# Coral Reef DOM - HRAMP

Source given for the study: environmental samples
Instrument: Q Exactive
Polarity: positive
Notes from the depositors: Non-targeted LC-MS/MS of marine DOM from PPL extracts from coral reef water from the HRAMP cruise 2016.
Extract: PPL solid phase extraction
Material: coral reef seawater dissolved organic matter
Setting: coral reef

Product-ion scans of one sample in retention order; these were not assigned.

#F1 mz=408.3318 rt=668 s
363.3108 (0.456)
257.2471 (0.044)
223.1176 (0.042)
205.1068 (0.031)
195.1226 (0.679)
177.1124 (0.118)
151.0968 (0.070)
133.0859 (0.499)
107.0702 (0.078)
89.0597 (1.000)
85.1013 (0.192)

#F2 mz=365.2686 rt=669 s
333.2422 (1.000)
301.2157 (0.060)
181.1221 (0.071)
163.1116 (0.108)
153.1274 (0.043)
152.0997 (0.046)
151.0963 (0.132)
149.0961 (0.268)
135.0802 (0.058)
121.1013 (0.088)
109.1009 (0.042)
95.0855 (0.058)
93.0699 (0.046)
89.0598 (0.112)
81.0701 (0.086)

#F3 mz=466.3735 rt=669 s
447.3489 (0.044)
421.3529 (0.214)
267.1431 (0.064)
239.1489 (1.000)
195.1225 (0.072)
177.1124 (0.143)
151.0968 (0.074)
133.0860 (0.820)
89.0598 (0.968)
85.1012 (0.292)

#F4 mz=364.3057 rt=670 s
347.2790 (0.069)
319.2838 (0.293)
179.0915 (0.235)
161.0809 (0.075)
151.0965 (0.968)
133.0859 (0.322)
107.0700 (0.072)
89.0598 (1.000)
85.1012 (0.271)

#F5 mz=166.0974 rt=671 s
166.0976 (0.520)
149.0711 (0.201)
125.0711 (0.094)
124.0870 (1.000)
121.0759 (0.038)
84.0445 (0.066)

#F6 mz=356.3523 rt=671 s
338.3414 (1.000)
321.3149 (0.315)
310.3097 (0.031)
303.3039 (0.214)
286.0092 (0.058)
205.1951 (0.034)
177.1639 (0.036)
170.1538 (0.034)
163.1483 (0.072)
153.1274 (0.038)
149.1325 (0.107)
142.1231 (0.036)
139.1119 (0.046)
137.1328 (0.043)
135.1167 (0.179)
128.1070 (0.067)
125.1325 (0.063)
125.0961 (0.072)
123.1166 (0.082)
121.1013 (0.134)
114.0914 (0.099)
111.1168 (0.143)
111.0805 (0.074)
109.1012 (0.139)
107.0857 (0.087)
100.0757 (0.100)
97.1012 (0.286)
97.0649 (0.070)
95.0856 (0.195)
93.0702 (0.067)
91.0576 (0.062)
86.0601 (0.035)
85.1013 (0.076)
83.0857 (0.275)
81.0701 (0.176)

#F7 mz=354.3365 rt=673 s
354.3376 (0.453)
337.3093 (0.250)
319.2990 (0.403)
309.3147 (0.090)
301.2884 (0.094)
221.1904 (0.046)
207.1743 (0.070)
189.1631 (0.064)
179.1431 (0.060)
175.1483 (0.083)
165.1283 (0.053)
161.1323 (0.065)
155.1434 (0.249)
153.1275 (0.068)
151.1120 (0.053)
149.1328 (0.162)
147.1170 (0.064)
143.1067 (0.068)
137.1325 (0.079)
135.1168 (0.213)
133.1012 (0.193)
125.1325 (0.229)
125.0959 (0.047)
123.1170 (0.173)
121.1013 (0.231)
111.1169 (0.561)
109.1012 (0.358)
107.0858 (0.075)
103.0755 (0.188)
101.0961 (0.045)
97.1013 (1.000)
95.0856 (0.699)
91.9273 (0.040)
85.1014 (0.244)
83.0857 (0.824)
81.0701 (0.780)

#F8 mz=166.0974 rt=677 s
166.0975 (0.386)
149.0710 (0.120)
125.0710 (0.097)
124.0869 (1.000)
84.0445 (0.036)

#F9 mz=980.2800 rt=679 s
764.8077 (0.032)
503.1061 (0.094)
447.3483 (0.045)
429.0894 (0.256)
418.9960 (0.088)
415.0382 (0.129)
359.0286 (0.572)
355.0699 (0.402)
344.9775 (0.111)
341.0181 (0.044)
299.0613 (1.000)
285.0094 (0.215)
283.0298 (0.034)
281.0504 (0.126)
239.0953 (0.479)
227.0224 (0.045)
225.0434 (0.323)
221.0849 (0.141)
167.0557 (0.343)
149.0452 (0.207)
91.0574 (0.425)

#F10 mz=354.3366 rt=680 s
354.3366 (0.190)
336.3263 (0.276)
319.2993 (0.737)
301.2880 (0.344)
193.1586 (0.098)
189.1635 (0.108)
177.1642 (0.118)
175.1482 (0.255)
161.1325 (0.209)
151.1484 (0.116)
149.1326 (0.145)
147.1167 (0.207)
139.1115 (0.093)
137.1322 (0.113)
135.1166 (0.240)
133.1012 (0.247)
125.1322 (0.153)
125.0960 (0.118)
123.1168 (0.334)
121.1012 (0.323)
119.0855 (0.154)
111.1169 (0.463)
111.0805 (0.159)
109.1012 (0.588)
107.0856 (0.233)
105.0699 (0.122)
100.0756 (0.095)
97.1012 (1.000)
97.0649 (0.125)
95.0856 (0.887)
93.0698 (0.187)
91.0540 (0.104)
85.1013 (0.141)
83.0857 (0.896)
81.0701 (0.735)
79.0544 (0.101)

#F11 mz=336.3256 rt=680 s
336.3256 (0.330)
319.2995 (0.761)
301.2887 (0.462)
280.1689 (0.084)
235.2415 (0.055)
221.2261 (0.154)
175.1484 (0.091)
163.1484 (0.084)
161.1324 (0.168)
156.1382 (0.054)
151.0968 (0.178)
149.1323 (0.165)
147.1168 (0.194)
142.1228 (0.082)
137.1325 (0.084)
135.1165 (0.200)
133.1012 (0.209)
125.0961 (0.056)
123.1169 (0.396)
121.1008 (0.309)
119.0856 (0.165)
114.0915 (0.098)
111.1167 (0.154)
109.1012 (0.586)
107.0855 (0.168)
100.0757 (0.080)
97.1013 (0.318)
97.0649 (0.158)
95.0856 (1.000)
93.0700 (0.190)
91.0543 (0.077)
89.0599 (0.096)
85.1012 (0.093)
83.0857 (0.419)
81.0700 (0.620)
79.0544 (0.073)

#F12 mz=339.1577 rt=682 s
339.1587 (1.000)
308.9572 (0.052)
297.1516 (0.248)
238.9690 (0.052)
142.9388 (0.539)
83.0856 (0.051)

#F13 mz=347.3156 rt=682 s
174.1270 (0.136)
151.0964 (0.338)
133.0858 (0.196)
89.0598 (1.000)
85.1013 (0.174)

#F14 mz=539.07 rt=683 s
371.1629 (1.000)
300.3081 (0.120)
299.3049 (0.095)
284.2851 (0.044)
283.2820 (0.530)
282.3030 (0.042)
282.2753 (0.293)
281.2946 (0.099)

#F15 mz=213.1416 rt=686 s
213.1416 (1.000)
197.1106 (0.076)
195.1311 (0.178)
195.0950 (0.013)
179.0997 (0.049)
147.0224 (0.020)
145.0428 (0.277)
131.0272 (0.057)
129.0478 (0.182)
88.0756 (0.012)

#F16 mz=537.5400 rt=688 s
537.5341 (0.077)
299.3051 (0.230)
282.2788 (1.000)
281.2947 (0.286)

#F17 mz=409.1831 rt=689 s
204.0876 (0.229)
172.1155 (1.000)
116.0528 (0.833)
89.0420 (0.048)

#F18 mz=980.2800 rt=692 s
429.0885 (0.211)
415.0364 (0.049)
359.0287 (0.527)
355.0711 (0.347)
344.9771 (0.162)
342.9977 (0.042)
341.0171 (0.037)
324.9874 (0.030)
299.0614 (1.000)
285.0093 (0.164)
283.0307 (0.030)
281.0510 (0.111)
239.0949 (0.482)
225.0432 (0.372)
221.0848 (0.116)
167.0556 (0.382)
149.0450 (0.167)
91.0575 (0.411)

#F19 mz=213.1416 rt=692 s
213.1416 (1.000)
197.1104 (0.090)
195.1312 (0.165)
179.1002 (0.040)
147.0222 (0.008)
145.0428 (0.259)
131.0272 (0.052)
129.0479 (0.165)
113.0165 (0.019)

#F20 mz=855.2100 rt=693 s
855.2067 (1.000)
808.5546 (0.027)
432.0890 (0.031)
408.1761 (0.023)
363.0235 (0.026)
361.0274 (0.111)
360.0276 (0.023)
359.0680 (0.034)
358.0708 (0.132)
357.0683 (0.150)
356.0708 (0.086)
355.0718 (0.026)
302.0634 (0.031)
301.0604 (0.103)
300.0620 (0.079)
299.0630 (0.030)
288.0080 (0.042)
287.0088 (0.104)
286.0087 (0.067)
285.0111 (0.083)
227.0424 (0.028)
207.0973 (0.024)
169.0528 (0.030)
167.0556 (0.039)
92.0566 (0.022)
91.0576 (0.232)
75.0439 (0.019)

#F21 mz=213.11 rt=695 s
213.1134 (1.000)
197.1104 (0.060)
195.1312 (0.131)
179.0999 (0.041)
147.0219 (0.017)
145.0428 (0.193)
131.0273 (0.040)
129.0478 (0.129)
88.0759 (0.015)

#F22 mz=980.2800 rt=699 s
447.3456 (0.033)
429.0894 (0.226)
415.0348 (0.102)
359.0286 (0.557)
355.0705 (0.343)
344.9777 (0.141)
342.9975 (0.037)
341.0171 (0.041)
303.0203 (0.034)
299.0610 (1.000)
285.0089 (0.241)
281.0496 (0.128)
239.0948 (0.459)
225.0433 (0.262)
221.0847 (0.160)
167.0555 (0.370)
149.0451 (0.138)
91.0573 (0.403)

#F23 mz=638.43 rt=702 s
593.5972 (0.063)
327.3376 (0.075)
310.3098 (0.312)
309.3257 (0.117)
87.0441 (1.000)
81.0312 (0.065)

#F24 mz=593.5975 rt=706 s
593.5984 (0.077)
327.3365 (0.200)
310.3098 (1.000)
309.3258 (0.309)

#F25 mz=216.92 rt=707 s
107.9668 (0.202)
90.9767 (0.310)
80.9480 (1.000)

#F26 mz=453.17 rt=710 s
385.1784 (1.000)
371.1631 (0.147)
158.9639 (0.037)
90.9767 (0.096)
80.9480 (0.129)

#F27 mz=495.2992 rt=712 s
495.2993 (1.000)
427.2121 (0.164)
413.2100 (0.060)
386.1821 (0.291)
323.2578 (0.035)
158.9644 (0.062)
116.9567 (0.036)
90.9765 (0.180)

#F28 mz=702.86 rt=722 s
362.9260 (0.202)
294.9367 (0.054)
226.9516 (1.000)
158.9642 (0.444)
90.9767 (0.343)

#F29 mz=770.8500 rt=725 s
430.9141 (0.129)
362.9269 (0.228)
294.9377 (0.037)
226.9517 (1.000)
158.9642 (0.534)
90.9767 (0.398)

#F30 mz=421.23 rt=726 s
421.2325 (1.000)
321.1435 (0.334)
236.1906 (0.016)
226.9509 (0.258)
221.0551 (0.105)
216.9229 (0.313)
210.0438 (0.018)
203.0452 (0.058)
158.9641 (0.287)
146.9818 (0.360)
107.9670 (0.031)
90.9767 (0.425)
80.9481 (0.392)

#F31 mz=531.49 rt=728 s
531.4858 (1.000)
463.1888 (0.038)
314.8670 (0.010)
313.3782 (0.010)
226.9516 (0.098)
158.9640 (0.130)
90.9767 (0.187)

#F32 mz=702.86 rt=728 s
430.9135 (0.059)
362.9270 (0.193)
294.9389 (0.056)
226.9517 (1.000)
158.9642 (0.505)
90.9767 (0.366)

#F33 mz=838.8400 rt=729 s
430.9145 (0.193)
362.9262 (0.244)
226.9515 (1.000)
226.9291 (0.034)
158.9641 (0.462)
90.9766 (0.243)

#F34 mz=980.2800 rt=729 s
429.0884 (0.220)
418.9955 (0.067)
415.0359 (0.115)
359.0286 (0.588)
355.0696 (0.327)
344.9758 (0.115)
341.0158 (0.060)
299.0612 (1.000)
285.0097 (0.206)
281.0497 (0.110)
239.0948 (0.490)
225.0431 (0.357)
221.0848 (0.126)
167.0554 (0.407)
149.0450 (0.173)
91.0574 (0.431)

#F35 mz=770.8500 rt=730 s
430.9123 (0.125)
362.9263 (0.246)
294.9383 (0.039)
226.9515 (1.000)
158.9641 (0.478)
90.9766 (0.333)

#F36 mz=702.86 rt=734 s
430.9144 (0.046)
362.9265 (0.216)
294.9377 (0.049)
226.9516 (1.000)
158.9642 (0.544)
90.9767 (0.389)

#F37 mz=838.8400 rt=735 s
430.9138 (0.255)
362.9265 (0.308)
294.9377 (0.053)
226.9515 (1.000)
158.9641 (0.420)
90.9767 (0.269)
87.0442 (0.040)

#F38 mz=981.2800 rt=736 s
503.1084 (0.030)
447.3440 (0.041)
430.0887 (0.137)
429.0891 (0.185)
416.0359 (0.106)
415.0366 (0.106)
360.0281 (0.255)
359.0285 (0.580)
356.0702 (0.200)
355.0704 (0.363)
345.9779 (0.038)
344.9760 (0.146)
300.0614 (0.359)
299.0609 (1.000)
295.1013 (0.034)
286.0117 (0.071)
285.0093 (0.256)
283.0287 (0.045)
281.0497 (0.101)
240.0960 (0.187)
239.0949 (0.521)
227.0214 (0.042)
226.0433 (0.116)
225.0430 (0.366)
221.0851 (0.159)
168.0567 (0.100)
167.0555 (0.562)
150.0454 (0.033)
149.0449 (0.220)
91.0574 (0.543)

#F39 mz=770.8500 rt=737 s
430.9145 (0.135)
362.9269 (0.204)
294.9399 (0.042)
226.9517 (1.000)
158.9642 (0.501)
90.9767 (0.380)

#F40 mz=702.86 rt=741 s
430.9131 (0.051)
362.9267 (0.217)
294.9384 (0.052)
226.9518 (1.000)
158.9642 (0.475)
90.9767 (0.330)
